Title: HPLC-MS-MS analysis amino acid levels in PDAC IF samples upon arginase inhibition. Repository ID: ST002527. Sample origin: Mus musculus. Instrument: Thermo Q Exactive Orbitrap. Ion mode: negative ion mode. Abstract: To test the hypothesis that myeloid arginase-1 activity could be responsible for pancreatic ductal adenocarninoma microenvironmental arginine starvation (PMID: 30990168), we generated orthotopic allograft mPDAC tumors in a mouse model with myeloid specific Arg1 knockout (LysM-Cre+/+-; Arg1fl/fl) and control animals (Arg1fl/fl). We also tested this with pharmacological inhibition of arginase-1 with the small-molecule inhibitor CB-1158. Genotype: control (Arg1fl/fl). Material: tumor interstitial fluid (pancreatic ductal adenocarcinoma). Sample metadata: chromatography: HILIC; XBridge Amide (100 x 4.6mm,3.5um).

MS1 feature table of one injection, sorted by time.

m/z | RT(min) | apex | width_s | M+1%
223.108 | 9.79 | 1.6e5 | 46 | -
118.054 | 9.79 | 6.5e4 | 11 | -
140.840 | 9.82 | 7.0e5 | 31 | -
144.025 | 9.82 | 2.0e5 | 60 | -
308.031 | 9.82 | 1.4e5 | 45 | -
129.006 | 9.82 | 1.4e5 | 32 | -
304.962 | 9.82 | 9.8e4 | 10 | -
239.016 | 9.82 | 8.9e4 | 21 | -
89.044 | 9.82 | 6.5e4 | 18 | -
305.582 | 9.84 | 1.1e5 | 14 | -
260.999 | 9.84 | 8.4e4 | 15 | -
112.041 | 9.84 | 8.1e4 | 10 | -
342.979 | 9.84 | 7.2e4 | 14 | -
102.020 | 9.84 | 6.5e4 | 15 | -
141.029 | 9.87 | 4.5e5 | 15 | -
140.012 | 9.87 | 2.9e5 | 6 | -
140.245 | 9.87 | 1.3e5 | 11 | -
115.060 | 9.91 | 6.3e4 | 56 | -
141.031 | 9.93 | 4.2e5 | 11 | -
304.995 | 9.93 | 8.7e4 | 11 | -
490.005 | 9.93 | 4.4e4 | 8 | -
82.003 | 9.96 | 3.5e5 | 15 | -
157.011 | 9.96 | 1.1e5 | 23 | -
97.026 | 9.96 | 9.0e4 | 10 | -
264.016 | 9.96 | 6.6e4 | 24 | -
427.019 | 9.98 | 5.2e5 | 49 | -
222.984 | 9.98 | 9.8e4 | 8 | -
95.025 | 9.98 | 5.4e4 | 18 | -
140.237 | 10.00 | 2.5e5 | 10 | -
364.961 | 10.00 | 1.7e5 | 42 | -
129.006 | 10.00 | 9.6e4 | 28 | -
127.007 | 10.00 | 8.8e4 | 8 | -
122.023 | 10.00 | 8.4e4 | 27 | -
305.000 | 10.03 | 1.6e5 | 11 | -
140.843 | 10.05 | 4.4e5 | 8 | -
260.976 | 10.05 | 2.1e5 | 41 | -
408.003 | 10.05 | 1.8e5 | 20 | -
446.964 | 10.05 | 1.2e5 | 38 | -
223.370 | 10.05 | 1.0e5 | 19 | -
428.022 | 10.07 | 9.9e4 | 13 | -
105.046 | 10.07 | 8.4e4 | 43 | -
222.980 | 10.07 | 5.5e4 | 10 | -
140.669 | 10.10 | 3.3e5 | 20 | -
82.003 | 10.10 | 2.5e5 | 11 | -
156.028 | 10.10 | 6.4e4 | 21 | -
342.979 | 10.10 | 6.2e4 | 17 | -
66.018 | 10.10 | 6.1e4 | 138 | -
223.111 | 10.12 | 9.1e4 | 14 | -
304.881 | 10.14 | 7.3e4 | 13 | -
141.037 | 10.17 | 5.7e5 | 20 | -
141.370 | 10.17 | 2.8e5 | 13 | -
410.988 | 10.17 | 2.7e5 | 44 | -
326.000 | 10.17 | 1.8e5 | 27 | -
492.990 | 10.17 | 1.7e5 | 42 | -
97.027 | 10.17 | 8.8e4 | 9 | -
148.044 | 10.17 | 7.8e4 | 13 | -
99.009 | 10.17 | 5.5e4 | 11 | -
299.006 | 10.17 | 4.1e4 | 25 | -
89.015 | 10.17 | 3.6e4 | 19 | -
490.006 | 10.19 | 5.8e4 | 10 | -
141.366 | 10.22 | 2.7e5 | 17 | -
140.241 | 10.22 | 1.6e5 | 10 | -
144.067 | 10.22 | 7.3e4 | 10 | -
122.025 | 10.22 | 6.6e4 | 11 | -
460.959 | 10.22 | 4.6e4 | 10 | -
99.006 | 10.24 | 6.8e5 | 27 | -
222.015 | 10.24 | 5.2e5 | 32 | -
417.323 | 10.24 | 4.3e5 | 104 | 27
181.009 | 10.24 | 3.6e5 | 24 | -
304.018 | 10.24 | 2.4e5 | 28 | -
389.291 | 10.24 | 1.9e5 | 114 | 25
141.039 | 10.24 | 1.6e5 | 9 | -
140.976 | 10.24 | 7.0e4 | 11 | -
140.243 | 10.24 | 6.6e4 | 12 | -
253.217 | 10.24 | 6.5e4 | 31 | -
156.066 | 10.24 | 5.8e4 | 11 | -
296.953 | 10.24 | 5.8e4 | 13 | -
423.978 | 10.24 | 4.6e4 | 10 | -
140.973 | 10.26 | 5.0e5 | 6 | -
141.193 | 10.26 | 4.8e5 | 10 | -
278.986 | 10.26 | 1.5e5 | 14 | -
156.998 | 10.26 | 1.0e5 | 6 | -
328.984 | 10.26 | 6.6e4 | 13 | -
180.088 | 10.26 | 5.2e4 | 18 | -
178.973 | 10.29 | 5.2e5 | 48 | -
125.043 | 10.29 | 7.0e4 | 23 | -
201.020 | 10.29 | 6.9e4 | 10 | -
246.981 | 10.29 | 6.9e4 | 12 | -
426.962 | 10.29 | 4.3e4 | 16 | -
227.202 | 10.29 | 3.6e4 | 22 | -
265.075 | 10.31 | 4.2e5 | 13 | 9
143.992 | 10.31 | 3.0e5 | 16 | -
120.017 | 10.31 | 2.2e5 | 12 | -
180.038 | 10.31 | 1.3e5 | 16 | -
197.049 | 10.31 | 9.3e4 | 31 | -
215.015 | 10.31 | 7.5e4 | 9 | -
303.034 | 10.31 | 7.1e4 | 11 | -
196.994 | 10.34 | 3.1e5 | 9 | -
163.074 | 10.34 | 1.7e5 | 16 | -
222.030 | 10.34 | 9.3e4 | 9 | -
281.052 | 10.34 | 8.2e4 | 10 | -
165.022 | 10.34 | 6.5e4 | 4 | -
197.093 | 10.34 | 4.2e4 | 9 | -
76.970 | 10.34 | 3.8e4 | 9 | -
108.042 | 10.34 | 3.7e4 | 16 | -
227.059 | 10.34 | 3.5e4 | 4 | -
197.994 | 10.34 | 3.5e4 | 9 | -
267.091 | 10.34 | 2.9e4 | 7 | -
257.016 | 10.34 | 2.6e4 | 16 | -
247.031 | 10.34 | 2.3e4 | 36 | -
141.035 | 10.36 | 2.7e5 | 7 | -
233.030 | 10.36 | 4.2e4 | 15 | -
148.061 | 10.36 | 4.1e4 | 9 | -
254.968 | 10.36 | 3.3e4 | 10 | -
207.051 | 10.36 | 2.9e4 | 12 | -
428.069 | 10.36 | 2.6e4 | 12 | -
89.034 | 10.38 | 4.6e4 | 9 | -
190.036 | 10.38 | 4.3e4 | 9 | -
60.020 | 10.38 | 4.0e4 | 9 | -
86.025 | 10.38 | 1.6e4 | 16 | -
146.966 | 10.41 | 4.3e5 | 8 | -
119.947 | 10.41 | 2.2e5 | 10 | -
174.002 | 10.41 | 1.6e5 | 6 | -
154.062 | 10.41 | 1.2e5 | 16 | -
94.925 | 10.41 | 1.0e5 | 176 | -
121.944 | 10.41 | 8.6e4 | 9 | -
104.035 | 10.41 | 4.7e4 | 150 | -
110.072 | 10.41 | 4.0e4 | 15 | -
196.054 | 10.41 | 2.7e4 | 13 | -
121.082 | 10.41 | 2.5e4 | 25 | -
118.952 | 10.41 | 1.5e4 | 27 | -
83.025 | 10.43 | 4.5e5 | 22 | 3
89.022 | 10.43 | 1.7e5 | 24 | -
232.925 | 10.43 | 8.2e4 | 19 | -
293.028 | 10.43 | 6.5e4 | 10 | -
135.030 | 10.43 | 5.6e4 | 22 | -
74.962 | 10.43 | 4.3e4 | 12 | -
226.012 | 10.43 | 4.2e4 | 12 | -
101.981 | 10.43 | 3.1e4 | 29 | -
295.025 | 10.43 | 2.9e4 | 9 | -
183.007 | 10.43 | 2.0e4 | 6 | -
100.040 | 10.43 | 1.9e4 | 85 | -
78.959 | 10.46 | 2.5e5 | 16 | -
208.986 | 10.46 | 2.4e5 | 67 | -
158.912 | 10.46 | 2.3e5 | 193 | -
160.911 | 10.46 | 2.3e5 | 183 | -
173.004 | 10.46 | 2.1e5 | 16 | -
142.999 | 10.46 | 2.0e5 | 47 | -
173.009 | 10.46 | 1.6e5 | 69 | -
174.954 | 10.46 | 1.6e5 | 9 | -
167.878 | 10.46 | 9.8e4 | 22 | -
210.983 | 10.46 | 8.0e4 | 67 | -
175.001 | 10.46 | 8.0e4 | 76 | -
324.083 | 10.46 | 7.4e4 | 39 | -
114.936 | 10.46 | 5.9e4 | 27 | -
215.033 | 10.46 | 5.5e4 | 56 | -
156.984 | 10.46 | 4.6e4 | 16 | -
124.999 | 10.46 | 4.2e4 | 30 | -
198.990 | 10.46 | 4.0e4 | 10 | -
158.939 | 10.46 | 4.0e4 | 12 | -
137.025 | 10.46 | 3.9e4 | 19 | -
229.012 | 10.46 | 3.0e4 | 13 | -
274.141 | 10.46 | 2.9e4 | 7 | -
268.901 | 10.46 | 2.7e4 | 13 | -
112.988 | 10.46 | 2.0e4 | 15 | -
96.960 | 10.46 | 1.8e4 | 13 | -
376.964 | 10.46 | 1.7e4 | 9 | -
217.030 | 10.46 | 1.6e4 | 13 | -
132.953 | 10.48 | 1.8e5 | 9 | -
130.957 | 10.48 | 1.1e5 | 75 | -
212.926 | 10.48 | 8.1e4 | 7 | -
169.878 | 10.48 | 7.2e4 | 28 | -
134.949 | 10.48 | 5.0e4 | 20 | -
168.997 | 10.48 | 3.0e4 | 12 | -
125.900 | 10.48 | 2.8e4 | 22 | -
127.998 | 10.48 | 1.7e4 | 35 | -
276.950 | 10.48 | 1.6e4 | 36 | -
120.013 | 10.48 | 1.6e4 | 21 | -
88.635 | 10.51 | 2.1e4 | 16 | -
89.417 | 10.51 | 2.1e4 | 16 | -
165.067 | 10.51 | 1.7e4 | 67 | -
328.960 | 10.51 | 1.5e4 | 12 | -
78.959 | 10.53 | 2.2e5 | 13 | -
188.020 | 10.53 | 1.6e4 | 81 | -
141.064 | 10.55 | 1.1e5 | 12 | -
89.002 | 10.55 | 7.6e4 | 21 | -
237.989 | 10.55 | 4.5e4 | 59 | -
88.937 | 10.55 | 3.7e4 | 23 | -
171.874 | 10.55 | 2.8e4 | 26 | -
141.013 | 10.58 | 2.0e5 | 13 | -
136.101 | 10.58 | 2.7e4 | 23 | -
156.937 | 10.58 | 1.6e4 | 79 | -
90.031 | 10.58 | 1.5e4 | 15 | -
140.668 | 10.63 | 6.7e4 | 16 | -
60.020 | 10.63 | 3.6e4 | 17 | -
97.974 | 10.63 | 1.5e4 | 18 | -
209.989 | 10.65 | 2.1e4 | 36 | -
141.369 | 10.70 | 6.2e4 | 12 | -
89.201 | 10.70 | 5.4e4 | 12 | -
159.992 | 10.70 | 3.2e4 | 84 | -
226.996 | 10.73 | 3.9e5 | 70 | -
156.985 | 10.73 | 4.0e4 | 38 | -
154.928 | 10.73 | 3.4e4 | 107 | -
223.997 | 10.73 | 2.3e4 | 64 | -
419.329 | 10.73 | 1.9e4 | 31 | -
120.070 | 10.76 | 2.7e5 | 79 | -
228.064 | 10.76 | 3.4e4 | 67 | -
136.101 | 10.76 | 2.5e4 | 24 | -
121.014 | 10.76 | 2.2e4 | 50 | -
140.240 | 10.76 | 2.1e4 | 18 | -
244.084 | 10.76 | 1.7e4 | 55 | -
78.959 | 10.78 | 2.1e5 | 42 | -
89.047 | 10.78 | 8.0e4 | 14 | -
135.030 | 10.78 | 5.9e4 | 8 | -
122.985 | 10.78 | 3.3e4 | 60 | -
133.009 | 10.78 | 2.9e4 | 23 | -
140.987 | 10.78 | 2.8e4 | 34 | -
119.031 | 10.78 | 2.6e4 | 35 | -
116.973 | 10.81 | 6.4e5 | 48 | -
168.043 | 10.81 | 6.2e5 | 61 | 4
218.035 | 10.81 | 5.4e4 | 51 | -
194.947 | 10.81 | 5.4e4 | 85 | -
122.025 | 10.81 | 4.9e4 | 17 | -
215.015 | 10.81 | 2.0e4 | 67 | -
141.801 | 10.81 | 1.9e4 | 32 | -
130.082 | 10.81 | 1.5e4 | 12 | -
398.825 | 10.83 | 2.0e4 | 8 | -
89.002 | 10.86 | 8.3e4 | 21 | -
198.909 | 10.86 | 7.5e4 | 12 | -
125.900 | 10.86 | 2.5e4 | 20 | -
262.955 | 10.86 | 1.8e4 | 49 | -
340.057 | 10.88 | 3.3e4 | 64 | -
214.922 | 10.88 | 2.5e4 | 67 | -
118.023 | 10.88 | 1.5e4 | 32 | -
127.999 | 10.88 | 1.5e4 | 33 | -
135.030 | 10.91 | 5.7e4 | 48 | -
241.217 | 10.91 | 2.2e4 | 177 | -
141.064 | 10.94 | 4.7e4 | 9 | -
89.015 | 10.94 | 4.6e4 | 12 | -
60.020 | 10.96 | 3.0e4 | 8 | -
123.027 | 10.96 | 1.6e4 | 34 | -
218.111 | 10.96 | 1.5e4 | 58 | -
158.993 | 10.99 | 1.5e5 | 91 | -
176.949 | 10.99 | 1.4e5 | 85 | -
178.945 | 10.99 | 1.2e5 | 57 | -
105.046 | 10.99 | 7.8e4 | 23 | -
145.014 | 10.99 | 6.5e4 | 90 | -
88.936 | 10.99 | 5.1e4 | 19 | -
133.009 | 10.99 | 2.8e4 | 39 | -
133.020 | 10.99 | 2.8e4 | 34 | -
280.036 | 10.99 | 2.5e4 | 54 | -
133.019 | 10.99 | 2.3e4 | 38 | -
200.986 | 10.99 | 2.2e4 | 38 | -
346.056 | 10.99 | 2.2e4 | 69 | -
398.032 | 10.99 | 2.1e4 | 70 | -
148.033 | 10.99 | 1.7e4 | 35 | -
180.941 | 10.99 | 1.6e4 | 22 | -
356.104 | 11.01 | 2.1e4 | 26 | -
140.973 | 11.06 | 3.4e4 | 8 | -
89.048 | 11.09 | 7.7e4 | 17 | -
174.947 | 11.09 | 4.9e4 | 69 | -
132.900 | 11.09 | 1.9e4 | 48 | -
96.960 | 11.09 | 1.9e4 | 65 | -
151.051 | 11.09 | 1.6e4 | 35 | -
164.012 | 11.09 | 1.6e4 | 35 | -
136.892 | 11.12 | 7.8e4 | 55 | -
178.844 | 11.12 | 3.7e4 | 47 | -
156.984 | 11.12 | 3.2e4 | 39 | -
121.013 | 11.12 | 2.2e4 | 68 | -
220.032 | 11.12 | 1.9e4 | 55 | -
155.008 | 11.12 | 1.8e4 | 32 | -
101.981 | 11.12 | 1.8e4 | 19 | -
277.181 | 11.12 | 1.5e4 | 67 | -
112.052 | 11.14 | 6.0e5 | 11 | -
134.895 | 11.14 | 2.4e5 | 60 | -
89.002 | 11.14 | 8.2e4 | 32 | -
136.101 | 11.14 | 2.4e4 | 11 | -
132.955 | 11.14 | 2.1e4 | 37 | -
115.051 | 11.14 | 1.8e4 | 75 | -
177.949 | 11.14 | 1.7e4 | 40 | -
220.083 | 11.14 | 1.5e4 | 35 | -
228.993 | 11.17 | 1.4e5 | 70 | -
89.015 | 11.17 | 5.0e4 | 11 | -
99.971 | 11.17 | 4.3e4 | 72 | -
88.850 | 11.17 | 3.9e4 | 28 | -
135.895 | 11.17 | 3.5e4 | 57 | -
141.368 | 11.17 | 2.8e4 | 16 | -
88.634 | 11.17 | 2.2e4 | 37 | -
218.006 | 11.17 | 1.8e4 | 66 | -
257.114 | 11.17 | 1.6e4 | 11 | -
294.960 | 11.19 | 1.5e4 | 37 | -
61.020 | 11.22 | 3.6e4 | 18 | -
114.936 | 11.22 | 2.5e4 | 6 | -
176.843 | 11.24 | 5.1e4 | 66 | -
141.064 | 11.24 | 3.0e4 | 12 | -
154.995 | 11.24 | 1.6e4 | 19 | -
228.000 | 11.27 | 2.7e4 | 63 | -
241.031 | 11.27 | 2.5e4 | 81 | -
87.009 | 11.30 | 3.4e5 | 79 | -
254.015 | 11.30 | 3.2e4 | 41 | -
89.037 | 11.32 | 2.2e4 | 15 | -
236.005 | 11.32 | 1.9e4 | 75 | -
306.077 | 11.32 | 1.5e4 | 51 | -
112.052 | 11.35 | 5.8e5 | 15 | -
89.034 | 11.35 | 4.1e4 | 12 | -
88.635 | 11.35 | 3.1e4 | 9 | -
136.101 | 11.35 | 2.4e4 | 12 | -
130.092 | 11.35 | 1.7e4 | 17 | -
127.001 | 11.38 | 2.7e5 | 29 | -
142.999 | 11.38 | 1.3e5 | 23 | -
89.015 | 11.38 | 4.6e4 | 12 | -
180.840 | 11.38 | 3.2e4 | 52 | -
238.892 | 11.38 | 2.3e4 | 23 | -
222.968 | 11.38 | 1.9e4 | 54 | -
155.008 | 11.38 | 1.8e4 | 15 | -
125.900 | 11.40 | 2.9e4 | 14 | -
132.955 | 11.40 | 2.8e4 | 9 | -
137.024 | 11.42 | 2.7e4 | 17 | -
296.937 | 11.42 | 2.2e4 | 38 | -
145.087 | 11.42 | 1.9e4 | 76 | -
254.974 | 11.42 | 1.7e4 | 47 | -
97.975 | 11.42 | 1.6e4 | 31 | -
290.904 | 11.42 | 1.5e4 | 26 | -
141.013 | 11.45 | 6.9e4 | 14 | -
201.136 | 11.45 | 4.1e4 | 24 | -
236.916 | 11.45 | 3.3e4 | 54 | -
268.779 | 11.45 | 3.1e4 | 50 | -
288.909 | 11.45 | 3.1e4 | 43 | -
130.082 | 11.45 | 1.6e4 | 27 | -
89.002 | 11.48 | 7.9e4 | 9 | -
238.912 | 11.48 | 3.6e4 | 54 | -
270.778 | 11.48 | 3.0e4 | 63 | -
125.900 | 11.48 | 1.9e4 | 9 | -
89.034 | 11.50 | 4.4e4 | 15 | -
234.921 | 11.50 | 2.6e4 | 55 | -
156.986 | 11.50 | 2.5e4 | 14 | -
132.954 | 11.50 | 2.2e4 | 15 | -
105.989 | 11.50 | 1.7e4 | 26 | -
135.921 | 11.50 | 1.5e4 | 31 | -
140.012 | 11.53 | 5.4e5 | 42 | -
86.000 | 11.53 | 4.8e4 | 76 | -
100.969 | 11.53 | 2.7e4 | 72 | -
112.052 | 11.55 | 5.3e5 | 24 | -
251.981 | 11.58 | 2.3e4 | 29 | -
103.040 | 11.60 | 6.9e5 | 67 | -
156.984 | 11.60 | 3.3e4 | 100 | -
121.014 | 11.60 | 2.2e4 | 21 | -
96.922 | 11.60 | 2.2e4 | 35 | -
285.271 | 11.60 | 1.8e4 | 192 | -
235.954 | 11.63 | 5.3e4 | 32 | -
60.020 | 11.63 | 3.5e4 | 38 | -
125.900 | 11.63 | 2.8e4 | 13 | -
140.973 | 11.63 | 2.4e4 | 13 | -
175.025 | 11.63 | 1.7e4 | 79 | -
130.059 | 11.63 | 1.6e4 | 37 | -
89.201 | 11.65 | 6.2e4 | 18 | -
88.850 | 11.65 | 4.8e4 | 6 | -
138.074 | 11.68 | 4.9e4 | 10 | -
139.097 | 11.68 | 1.7e4 | 19 | -
98.972 | 11.70 | 5.8e5 | 16 | -
138.088 | 11.70 | 2.3e5 | 11 | -
223.071 | 11.70 | 7.3e4 | 22 | -
198.049 | 11.70 | 4.2e4 | 33 | -
163.025 | 11.70 | 3.4e4 | 36 | -
229.060 | 11.70 | 3.2e4 | 34 | -
133.020 | 11.70 | 3.0e4 | 58 | -
195.051 | 11.73 | 4.6e5 | 46 | -
196.052 | 11.73 | 1.4e5 | 27 | -
276.128 | 11.73 | 5.0e4 | 31 | -
354.106 | 11.73 | 4.3e4 | 31 | -
138.432 | 11.73 | 3.7e4 | 11 | -
219.093 | 11.73 | 2.4e4 | 18 | -
235.067 | 11.73 | 2.1e4 | 27 | -
138.098 | 11.75 | 3.1e5 | 27 | 17
163.074 | 11.75 | 8.9e4 | 33 | -
299.176 | 11.75 | 7.3e4 | 22 | -
315.150 | 11.75 | 6.7e4 | 22 | -
138.112 | 11.75 | 5.8e4 | 7 | -
178.086 | 11.75 | 2.8e4 | 22 | -
148.033 | 11.75 | 2.3e4 | 51 | -
257.239 | 11.75 | 1.9e4 | 13 | -
397.154 | 11.75 | 1.8e4 | 19 | -
138.086 | 11.78 | 9.5e4 | 22 | -
137.922 | 11.78 | 8.7e4 | 18 | -
138.102 | 11.78 | 6.7e4 | 28 | -
138.104 | 11.78 | 6.4e4 | 22 | -
88.936 | 11.78 | 5.0e4 | 18 | -
238.069 | 11.78 | 4.1e4 | 25 | -
258.118 | 11.78 | 2.3e4 | 24 | -
334.048 | 11.78 | 2.0e4 | 39 | -
165.067 | 11.78 | 1.9e4 | 19 | -
138.099 | 11.80 | 3.7e5 | 30 | 31
137.339 | 11.80 | 5.4e4 | 10 | -
174.070 | 11.80 | 2.4e4 | 30 | -
138.051 | 11.83 | 1.5e5 | 15 | -
165.041 | 11.83 | 8.2e4 | 42 | -
137.756 | 11.83 | 5.2e4 | 31 | -
138.039 | 11.83 | 4.9e4 | 9 | -
213.086 | 11.83 | 4.7e4 | 33 | -
137.754 | 11.83 | 4.7e4 | 15 | -
